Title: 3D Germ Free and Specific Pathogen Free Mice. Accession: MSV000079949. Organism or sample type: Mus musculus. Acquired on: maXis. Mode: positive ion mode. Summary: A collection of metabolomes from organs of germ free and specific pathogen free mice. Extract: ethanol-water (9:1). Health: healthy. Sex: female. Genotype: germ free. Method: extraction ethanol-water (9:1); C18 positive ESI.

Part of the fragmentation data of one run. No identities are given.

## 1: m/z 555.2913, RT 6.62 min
79.937|14
87.051|37
95.089|15
115.060|14
155.014|100
156.013|19
157.032|16
212.899|16
237.112|15
239.231|14
247.095|16
265.104|14
313.278|56
343.100|16
361.277|21
373.207|15
498.071|14
542.778|15

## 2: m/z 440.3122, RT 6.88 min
97.105|13
98.987|32
136.934|12
143.034|11
149.073|14
155.012|13
167.034|12
180.115|13
185.081|11
196.098|13
266.286|100
267.285|14
284.294|26
285.299|19
299.297|21
339.179|13
341.232|11
380.144|13

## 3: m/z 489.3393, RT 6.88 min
195.003|21
213.153|13
215.014|12
239.081|13
265.221|11
266.890|13
290.120|12
296.880|14
297.250|14
317.959|11
333.256|15
334.157|12
343.207|11
345.176|12
356.232|12
415.157|11
439.185|12
489.338|100

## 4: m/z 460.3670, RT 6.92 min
123.070|7
136.959|10
140.097|15
146.028|10
146.112|8
154.972|6
177.030|40
195.042|8
335.691|6
337.344|23
399.304|10
400.314|7
413.270|7
417.317|100
418.320|24
418.358|7
419.325|16
460.363|7

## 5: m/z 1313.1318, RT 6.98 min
438.382|100
439.385|31
440.389|7
480.435|7
875.758|17
876.751|13

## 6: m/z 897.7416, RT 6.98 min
104.134|32
139.168|16
246.057|14
286.766|14
365.337|10
399.307|34
401.291|10
417.314|38
459.310|13
460.369|100
461.368|81
480.438|16
487.342|12
502.420|78
503.430|11
505.435|11
560.434|11
567.909|13

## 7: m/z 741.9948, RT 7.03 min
104.109|30
105.112|10
108.985|9
175.135|9
197.046|9
443.261|13
454.374|9
480.347|16
497.757|10
499.309|12
502.325|100
503.328|33
504.349|13
515.948|9
527.215|10
603.534|9
737.280|10
739.495|14

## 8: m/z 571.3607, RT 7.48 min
86.029|6
149.026|100
149.050|7
150.029|9
180.030|7
205.089|16
215.046|5
251.080|6
279.161|41
291.190|9
293.170|10
293.210|22
293.264|5
294.215|8
295.258|7
301.142|54
302.149|15
319.222|8

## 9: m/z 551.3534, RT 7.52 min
142.953|20
164.933|19
184.078|23
186.083|19
200.110|16
221.113|15
251.130|22
252.256|20
276.206|29
277.219|19
279.140|16
279.194|15
301.137|28
339.208|15
367.313|18
379.199|15
455.718|15
551.349|100

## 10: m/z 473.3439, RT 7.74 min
96.085|13
107.088|13
134.060|10
139.080|12
140.071|12
142.956|10
171.120|11
177.118|10
179.095|10
196.934|15
232.164|10
239.100|16
277.264|13
335.259|10
339.245|11
384.884|11
427.237|11
473.345|100

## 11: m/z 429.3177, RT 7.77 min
81.073|10
107.088|10
165.097|9
166.096|9
203.105|10
203.176|8
210.082|12
217.004|10
293.169|8
321.233|10
324.325|27
325.340|10
365.203|8
373.224|10
385.224|11
388.249|11
403.320|8
429.321|100

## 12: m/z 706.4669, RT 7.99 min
97.105|12
152.090|13
184.074|21
189.110|14
205.106|18
322.201|12
329.157|12
347.256|20
349.090|12
365.187|16
370.145|14
376.234|15
401.277|15
409.258|13
425.213|100
426.213|26
645.347|12
703.365|13

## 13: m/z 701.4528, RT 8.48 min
76.885|7
184.075|11
219.103|6
225.907|7
293.162|6
325.192|6
327.224|6
327.267|8
351.250|10
366.146|7
370.238|11
371.247|11
373.211|100
373.268|7
374.221|18
605.554|7
699.378|7
699.509|6

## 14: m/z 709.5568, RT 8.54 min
349.269|5
350.269|4
351.250|19
353.267|98
354.270|19
355.275|4
379.281|100
380.284|10

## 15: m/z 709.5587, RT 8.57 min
305.244|6
349.272|5
350.264|5
351.251|38
352.254|17
353.267|100
354.271|23
355.272|4
379.281|73
380.285|17

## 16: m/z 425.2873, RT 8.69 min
109.103|8
142.950|6
155.019|8
155.041|6
167.069|6
177.087|6
189.157|5
191.029|6
192.196|7
241.117|5
261.228|6
323.151|7
324.321|9
330.309|6
365.210|6
371.915|6
422.382|6
425.288|100

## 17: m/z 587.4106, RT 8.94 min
66.039|16
125.090|14
174.016|15
227.113|18
228.084|15
232.134|15
251.130|18
262.135|16
263.163|16
265.176|14
279.121|16
280.156|14
307.167|16
349.292|16
421.264|15
423.290|16
441.338|16
587.413|100

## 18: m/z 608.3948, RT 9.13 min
82.952|23
137.069|20
142.951|20
153.169|19
173.023|21
179.178|20
184.077|35
184.115|25
193.082|19
202.047|19
215.087|21
349.344|23
353.283|19
416.812|19
423.378|100
429.344|21
436.375|20
606.393|29

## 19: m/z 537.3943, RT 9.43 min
83.030|14
107.092|13
121.064|15
141.091|16
155.961|13
163.159|14
211.146|17
216.132|13
230.930|13
263.198|25
301.135|17
319.677|13
335.219|14
467.192|13
469.506|14
499.199|20
535.318|15
537.393|100

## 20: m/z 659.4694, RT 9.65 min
82.952|18
110.077|13
117.097|18
142.939|15
148.986|14
223.093|13
247.205|12
290.032|13
311.293|16
313.302|19
335.252|13
361.270|14
368.149|14
376.344|14
573.437|13
656.435|14
657.329|12
659.465|100

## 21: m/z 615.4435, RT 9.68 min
109.109|6
133.088|5
157.107|7
251.127|7
260.952|6
296.164|5
312.297|10
313.299|6
326.182|5
337.205|5
345.136|6
387.235|6
388.264|7
556.290|5
565.367|7
573.498|5
606.350|5
615.442|100

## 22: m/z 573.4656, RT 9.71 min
143.017|6
165.169|7
166.102|6
235.130|7
265.136|6
281.177|7
293.223|7
303.077|7
317.236|6
351.245|6
367.138|7
380.815|8
462.195|7
515.401|7
531.400|7
570.232|6
571.417|100
571.506|11

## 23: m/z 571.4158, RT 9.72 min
111.084|11
125.006|12
129.067|12
131.087|11
145.110|12
149.100|11
189.163|11
197.903|15
231.108|13
243.099|10
307.149|10
329.161|16
347.166|12
476.284|10
527.416|10
555.555|10
569.343|10
571.415|100

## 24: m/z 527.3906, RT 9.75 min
121.068|15
150.065|15
160.884|18
172.104|13
177.028|15
191.070|16
191.106|13
191.180|14
237.100|14
242.022|17
249.143|16
267.118|17
299.134|13
327.047|13
339.179|17
462.349|15
477.339|13
527.392|100

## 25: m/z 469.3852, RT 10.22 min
85.104|10
97.072|10
99.085|11
107.092|16
116.085|12
123.046|11
135.125|10
140.144|12
156.080|11
161.138|13
164.933|11
169.087|13
201.171|12
249.155|10
386.253|12
404.365|11
466.531|17
469.382|100

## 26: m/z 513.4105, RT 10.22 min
109.076|5
131.073|5
143.017|7
161.141|5
181.082|5
201.070|6
205.084|6
233.188|6
261.189|5
325.161|5
326.084|5
331.219|6
338.158|5
357.148|5
370.245|5
450.390|5
510.295|5
513.413|100

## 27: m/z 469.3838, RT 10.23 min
91.027|6
95.053|6
97.105|5
107.088|7
120.007|5
123.046|6
123.086|5
161.139|5
162.150|5
175.108|5
177.165|5
243.105|5
336.296|5
375.252|6
397.304|5
466.530|6
467.533|8
469.383|100

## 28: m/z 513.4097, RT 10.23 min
90.980|7
135.084|7
163.075|7
167.146|8
189.129|7
211.093|8
211.209|10
226.893|9
227.247|7
233.158|7
237.105|7
242.851|8
321.288|7
344.168|8
377.269|8
471.802|8
511.441|8
513.411|100

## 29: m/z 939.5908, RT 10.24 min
377.227|7
415.173|15
418.179|7
472.242|9
472.356|6
527.305|12
528.305|13
529.292|7
568.191|6
637.305|7
638.314|9
640.422|6
676.344|7
732.418|10
750.441|10
937.457|8
937.530|6
939.589|100

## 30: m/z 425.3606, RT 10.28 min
111.086|8
113.010|9
113.062|8
114.094|7
133.031|7
145.969|8
184.892|7
184.992|7
193.084|7
202.896|7
215.145|7
243.131|7
249.219|8
280.285|8
401.314|7
417.957|7
423.148|10
425.360|100

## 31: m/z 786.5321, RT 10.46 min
83.065|8
100.064|8
106.003|7
123.098|13
124.091|100
125.091|15
137.062|7
144.123|7
184.074|16
366.127|9
521.204|7
551.323|9
608.390|8
608.434|7
609.420|8
664.454|11
783.685|7
784.562|7

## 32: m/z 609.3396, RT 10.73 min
123.051|27
125.028|21
148.131|23
162.916|20
187.970|21
221.001|21
227.874|21
233.116|20
282.318|58
283.315|21
331.184|22
357.287|23
423.195|24
444.668|26
520.577|35
565.458|20
606.497|20
609.340|100

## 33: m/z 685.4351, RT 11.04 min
111.097|15
189.048|14
193.090|13
264.141|15
293.128|12
296.890|12
302.147|13
343.922|13
345.044|12
365.233|14
367.287|13
411.827|14
499.364|14
538.158|13
590.475|14
615.505|14
639.464|13
685.439|100

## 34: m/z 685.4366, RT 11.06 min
190.909|11
208.156|12
215.087|15
227.206|15
233.118|12
241.213|13
243.116|17
245.110|13
257.065|13
259.135|11
333.250|16
359.233|16
360.074|15
363.249|12
399.250|14
473.162|13
479.248|14
685.438|100

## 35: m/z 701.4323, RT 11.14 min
89.066|9
103.016|8
137.100|8
140.931|9
179.066|10
190.121|8
229.007|9
261.110|9
278.033|9
311.177|8
313.189|8
381.282|9
387.209|9
417.223|8
654.924|9
656.283|9
697.653|9
701.432|100

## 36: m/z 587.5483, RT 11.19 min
93.077|14
124.089|14
125.103|13
131.039|15
148.981|14
183.070|12
185.125|12
208.104|13
263.021|17
263.050|12
303.139|14
327.225|12
387.254|19
455.167|13
499.372|12
505.213|14
585.516|17
587.544|100

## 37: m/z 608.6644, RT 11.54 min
117.096|24
149.029|34
268.303|49
275.084|25
282.316|100
283.320|56
284.328|28
297.224|26
311.192|26
343.220|28
388.270|27
398.997|28
455.152|25
489.359|26
520.570|62
538.592|28
539.604|27
608.667|44

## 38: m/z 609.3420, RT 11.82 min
130.163|16
195.996|14
210.037|17
221.005|14
255.053|15
255.240|15
264.268|16
269.111|16
271.248|15
273.143|16
280.299|19
282.316|53
283.321|26
293.166|16
323.114|14
357.311|14
457.262|13
609.342|100

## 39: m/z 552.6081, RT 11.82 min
149.062|16
184.986|15
202.096|18
221.135|14
254.282|29
267.119|15
282.318|42
285.001|15
288.988|15
297.131|15
297.162|16
298.352|29
325.164|14
379.174|17
419.281|14
464.519|14
482.543|19
550.629|100

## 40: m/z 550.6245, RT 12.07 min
124.091|14
195.063|11
223.112|10
231.101|13
254.282|13
265.824|12
270.240|10
282.315|24
287.155|12
309.185|11
327.229|11
336.214|11
345.161|13
413.318|12
413.880|11
477.314|11
548.385|10
550.620|100

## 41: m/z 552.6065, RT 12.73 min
100.119|12
161.066|14
181.088|15
227.269|13
240.291|13
254.283|33
282.316|26
283.331|13
301.142|14
309.125|13
309.167|12
313.189|14
340.117|12
350.259|14
399.266|12
464.517|14
483.260|14
550.629|100

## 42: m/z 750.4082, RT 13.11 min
87.050|11
163.120|10
190.004|10
226.958|16
237.120|10
261.149|10
330.857|9
336.277|10
402.879|11
550.945|11
709.384|100
709.482|11
709.556|17
710.384|57
711.387|40
712.384|31
746.865|10
750.407|10

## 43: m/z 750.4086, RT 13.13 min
90.980|11
125.042|9
135.009|8
204.025|10
211.133|9
213.113|9
217.087|9
224.902|10
226.954|14
270.973|10
288.174|9
342.988|9
352.889|8
379.078|8
709.384|100
710.391|64
711.384|69
712.403|13

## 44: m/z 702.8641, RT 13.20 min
90.980|14
120.840|11
140.073|10
158.967|20
189.051|10
210.125|10
224.018|14
226.952|100
226.984|15
227.963|10
275.130|13
292.013|10
294.936|25
301.221|10
362.927|32
373.096|10
385.960|10
700.370|18

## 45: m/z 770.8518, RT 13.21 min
87.051|11
158.966|10
188.109|12
207.019|10
218.926|9
226.952|100
226.988|14
230.148|11
292.053|10
294.940|24
359.984|10
362.928|39
430.915|22
552.958|9
585.239|10
627.531|12
634.822|9
689.465|10

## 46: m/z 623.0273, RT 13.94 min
328.927|82
341.229|72
349.017|63
384.011|76
392.412|73
402.884|68
417.839|82
418.823|100
422.815|76
424.787|76
429.273|82
474.191|73
477.999|86
540.001|99
584.288|83
599.132|64
616.293|65
623.032|91
